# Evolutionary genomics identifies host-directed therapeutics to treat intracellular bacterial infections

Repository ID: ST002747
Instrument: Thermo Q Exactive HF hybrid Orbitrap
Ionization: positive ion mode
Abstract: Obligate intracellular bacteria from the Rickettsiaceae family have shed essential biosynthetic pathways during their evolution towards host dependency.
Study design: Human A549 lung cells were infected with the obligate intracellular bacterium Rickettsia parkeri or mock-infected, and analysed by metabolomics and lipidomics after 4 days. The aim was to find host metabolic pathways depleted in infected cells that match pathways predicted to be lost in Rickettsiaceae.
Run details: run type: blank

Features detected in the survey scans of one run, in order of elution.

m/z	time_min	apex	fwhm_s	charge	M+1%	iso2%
470.8161	9.41	8.9e4	7	-	-	-
334.9335	9.41	9.9e4	6	-	-	-
238.9273	9.42	1.1e5	3	-	-	-
214.0799	9.43	7.1e5	26	-	-	-
214.1471	9.43	2.4e5	11	-	-	-
389.8833	9.43	2.4e5	8	-	-	-
214.0701	9.43	2.2e5	7	-	-	-
105.0447	9.43	1.0e5	8	-	-	-
74.0964	9.44	1.5e6	2	-	-	-
214.1086	9.44	1.8e5	6	-	-	-
293.9070	9.44	1.8e5	10	-	-	-
93.0738	9.45	1.3e6	9	-	-	-
196.1798	9.45	2.3e5	13	-	-	-
231.1297	9.45	8.9e4	4	-	-	-
330.0083	9.46	9.3e4	17	-	-	-
532.0128	9.46	9.1e4	5	-	-	-
136.1121	9.46	8.1e4	2	-	-	-
135.1015	9.47	9.9e5	54	-	-	-
235.1536	9.47	8.9e4	11	-	-	-
123.1145	9.48	7.9e5	3	-	-	-
137.1414	9.48	7.7e5	3	-	-	-
363.3183	9.48	7.5e5	3	-	-	-
302.1216	9.48	5.3e5	4	-	-	-
165.1362	9.48	5.2e5	3	-	-	-
146.1652	9.48	4.4e5	2	-	-	-
461.2951	9.48	2.4e5	3	-	-	-
86.0600	9.48	2.0e5	50	-	-	-
181.4736	9.48	1.9e5	3	-	-	-
362.3117	9.48	1.7e5	2	-	-	-
530.0121	9.48	1.3e5	4	-	-	-
365.2289	9.48	1.2e5	3	-	-	-
172.1524	9.48	1.1e5	6	-	-	-
180.1503	9.48	1.3e6	3	-	-	-
204.1448	9.48	7.0e5	4	-	-	-
91.0542	9.48	1.8e5	11	-	-	-
77.1095	9.48	1.8e5	3	-	-	-
122.1083	9.48	1.4e5	3	-	-	-
197.1675	9.48	1.2e5	12	-	-	-
434.0363	9.48	1.1e5	4	-	-	-
136.1351	9.48	1.0e5	3	-	-	-
179.1278	9.48	8.9e4	14	-	-	-
72.0808	9.49	3.9e5	60	-	-	-
334.0589	9.49	2.4e5	3	-	-	-
432.0357	9.49	2.4e5	4	-	-	-
336.0593	9.49	1.9e5	4	-	-	-
282.0874	9.49	1.8e5	3	-	-	-
203.1386	9.49	1.1e5	4	-	-	-
196.2198	9.49	9.1e4	41	-	-	-
144.0655	9.50	1.4e5	14	-	-	-
356.0406	9.50	8.4e4	3	-	-	-
892.1353	9.50	9.8e4	4	-	-	-
391.8839	9.51	1.1e5	3	-	-	-
94.0651	9.53	9.9e4	10	-	-	-
231.1025	9.53	8.7e4	6	-	-	-
93.0738	9.53	1.4e6	3	-	-	-
205.0856	9.53	8.1e4	25	-	-	-
92.1309	9.55	7.2e5	1	-	-	-
152.1077	9.55	3.9e5	13	-	-	-
132.0767	9.55	2.4e5	10	-	-	-
213.2115	9.55	1.2e5	21	-	-	-
214.1155	9.55	1.3e5	5	-	-	-
84.0808	9.55	1.1e5	7	-	-	-
213.0978	9.55	1.0e5	3	-	-	-
329.0409	9.55	8.6e4	4	-	-	-
355.1543	9.56	1.1e6	3	1	12	-
147.1127	9.56	8.8e5	3	1	6	-
154.1566	9.56	6.0e5	3	-	-	-
130.0862	9.56	3.1e5	5	-	-	-
307.0588	9.56	2.3e5	3	-	-	-
405.0356	9.56	1.9e5	3	-	-	-
137.1524	9.56	1.6e5	3	-	-	-
156.1602	9.56	1.5e5	3	-	-	-
137.1301	9.56	1.3e5	3	-	-	-
158.9612	9.56	8.9e4	3	-	-	-
92.1310	9.57	1.3e6	2	1	6	-
177.1448	9.57	5.0e5	4	-	-	-
91.1247	9.57	3.6e5	3	-	-	-
214.1466	9.57	3.0e5	23	-	-	-
90.1184	9.57	1.8e5	3	-	-	-
275.1216	9.57	1.2e5	4	-	-	-
286.1814	9.57	8.3e5	2	-	-	-
179.0484	9.57	4.7e5	28	-	-	-
285.1751	9.57	1.7e5	2	-	-	-
255.0877	9.57	1.4e5	4	-	-	-
309.0592	9.57	1.4e5	3	-	-	-
61.0762	9.57	1.2e5	10	-	-	-
324.0589	9.58	1.0e5	6	-	-	-
503.0126	9.58	9.0e4	3	-	-	-
214.1118	9.59	1.5e5	6	-	-	-
214.0334	9.59	2.5e5	10	-	-	-
197.1668	9.60	8.8e4	4	-	-	-
116.0706	9.61	1.1e6	15	1	7	-
139.1347	9.61	2.9e5	4	-	-	-
364.0649	9.61	2.4e5	6	-	-	-
122.1304	9.61	2.4e5	3	-	-	-
196.1203	9.61	8.3e4	5	-	-	-
123.1144	9.62	9.3e5	3	1	6	-
133.0971	9.62	7.5e5	3	1	7	-
115.0865	9.62	1.7e5	3	-	-	-
122.1082	9.62	1.7e5	2	-	-	-
